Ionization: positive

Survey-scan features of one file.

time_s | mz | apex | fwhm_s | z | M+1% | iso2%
373 | 110.017 | 3.0e1 | 76 | - | - | -
375 | 141.959 | 5.6e1 | 16 | - | - | -
375 | 171.994 | 1.6e1 | 4 | - | - | -
376 | 143.955 | 1.2e1 | 9 | - | - | -
377 | 689.203 | 3.2e1 | 5 | - | - | -
378 | 126.966 | 1.3e1 | 5 | - | - | -
379 | 431.131 | 4.3e1 | 4 | - | - | -
379 | 139.988 | 1.8e1 | 5 | - | - | -
379 | 149.957 | 1.2e1 | 3 | - | - | -
379 | 179.143 | 5.0e1 | 5 | - | - | -
379 | 197.152 | 2.3e1 | 3 | - | - | -
380 | 433.138 | 1.4e1 | 4 | - | - | -
380 | 111.519 | 1.2e1 | 11 | - | - | -
380 | 428.125 | 1.2e1 | 4 | - | - | -
381 | 169.979 | 2.3e1 | 6 | - | - | -
381 | 197.156 | 1.9e1 | 4 | - | - | -
381 | 258.883 | 1.1e1 | 4 | - | - | -
382 | 873.163 | 3.9e1 | 3 | - | - | -
383 | 141.963 | 5.2e1 | 5 | - | - | -
384 | 558.170 | 5.1e1 | 6 | - | - | -
384 | 169.973 | 2.0e1 | 3 | - | - | -
385 | 797.271 | 2.9e1 | 6 | - | - | -
385 | 171.991 | 2.1e1 | 5 | - | - | -
385 | 801.217 | 7.0e1 | 5 | 1 | 39 | 17
385 | 763.234 | 5.0e1 | 6 | - | - | -
385 | 547.294 | 2.9e1 | 3 | - | - | -
385 | 177.054 | 1.7e1 | 5 | - | - | -
385 | 600.341 | 1.5e1 | 4 | - | - | -
386 | 112.963 | 2.6e1 | 5 | - | - | -
386 | 778.247 | 1.9e1 | 3 | - | - | -
386 | 139.988 | 1.4e1 | 3 | - | - | -
386 | 605.287 | 1.3e1 | 3 | - | - | -
387 | 114.969 | 1.9e1 | 5 | - | - | -
388 | 117.934 | 1.4e1 | 8 | - | - | -
390 | 157.998 | 1.8e1 | 2 | - | - | -
391 | 154.989 | 2.4e1 | 6 | - | - | -
391 | 114.969 | 2.3e1 | 3 | - | - | -
391 | 126.957 | 1.5e1 | 5 | - | - | -
392 | 111.986 | 3.1e1 | 7 | - | - | -
393 | 169.976 | 2.2e1 | 6 | - | - | -
393 | 159.961 | 1.9e1 | 6 | - | - | -
394 | 186.959 | 6.8e1 | 17 | - | - | -
394 | 143.954 | 1.4e1 | 4 | - | - | -
395 | 169.980 | 1.8e1 | 6 | - | - | -
395 | 111.520 | 1.3e1 | 8 | - | - | -
396 | 171.994 | 2.6e1 | 6 | - | - | -
396 | 158.004 | 1.4e1 | 5 | - | - | -
396 | 139.988 | 1.9e1 | 4 | - | - | -
397 | 154.987 | 1.7e1 | 5 | - | - | -
397 | 764.399 | 1.4e1 | 4 | - | - | -
397 | 112.017 | 3.8e1 | 9 | - | - | -
397 | 111.982 | 3.4e1 | 28 | - | - | -
397 | 145.932 | 2.3e1 | 4 | - | - | -
398 | 112.014 | 4.8e1 | 14 | - | - | -
398 | 117.933 | 1.3e1 | 6 | - | - | -
399 | 141.961 | 5.5e1 | 8 | - | - | -
400 | 186.957 | 6.0e1 | 2 | - | - | -
401 | 114.968 | 1.4e1 | 8 | - | - | -
402 | 186.960 | 5.2e1 | 3 | - | - | -
402 | 143.961 | 2.2e1 | 5 | - | - | -
406 | 158.005 | 1.4e1 | 3 | - | - | -
406 | 112.959 | 1.6e1 | 4 | - | - | -
407 | 139.986 | 2.3e1 | 7 | - | - | -
407 | 114.972 | 2.0e1 | 8 | - | - | -
413 | 156.965 | 1.4e1 | 4 | - | - | -
414 | 126.957 | 1.4e1 | 6 | - | - | -
416 | 143.960 | 1.5e1 | 5 | - | - | -
417 | 115.962 | 2.4e1 | 5 | - | - | -
418 | 241.881 | 1.6e1 | 7 | - | - | -
418 | 158.000 | 1.5e1 | 6 | - | - | -
418 | 149.949 | 1.3e1 | 5 | - | - | -
418 | 111.983 | 3.6e1 | 6 | - | - | -
418 | 154.992 | 2.3e1 | 3 | - | - | -
418 | 169.975 | 1.9e1 | 5 | - | - | -
419 | 112.015 | 4.8e1 | 15 | - | - | -
420 | 143.955 | 1.5e1 | 4 | - | - | -
420 | 599.301 | 4.3e1 | 5 | - | - | -
420 | 303.880 | 1.2e1 | 3 | - | - | -
421 | 141.959 | 6.5e1 | 30 | - | - | -
421 | 600.319 | 1.6e1 | 6 | - | - | -
422 | 156.966 | 1.9e1 | 4 | - | - | -
422 | 139.986 | 2.3e1 | 5 | - | - | -
423 | 115.967 | 2.1e1 | 7 | - | - | -
424 | 111.982 | 3.4e1 | 16 | - | - | -
424 | 169.979 | 2.5e1 | 4 | - | - | -
425 | 111.518 | 1.4e1 | 19 | - | - | -
425 | 154.991 | 2.6e1 | 4 | - | - | -
426 | 100.508 | 2.5e1 | 18 | - | - | -
426 | 258.888 | 1.4e1 | 3 | - | - | -
426 | 140.993 | 1.2e1 | 4 | - | - | -
427 | 241.887 | 1.7e1 | 4 | - | - | -
428 | 158.008 | 1.2e1 | 9 | - | - | -
428 | 365.135 | 4.2e1 | 3 | - | - | -
429 | 257.188 | 2.7e1 | 6 | - | - | -
429 | 149.130 | 4.6e1 | 8 | - | - | -
429 | 307.085 | 4.3e1 | 4 | - | - | -
430 | 159.117 | 2.5e1 | 6 | - | - | -
430 | 112.954 | 1.4e1 | 5 | - | - | -
430 | 294.216 | 4.9e1 | 7 | - | - | -
431 | 360.271 | 4.8e1 | 5 | - | - | -
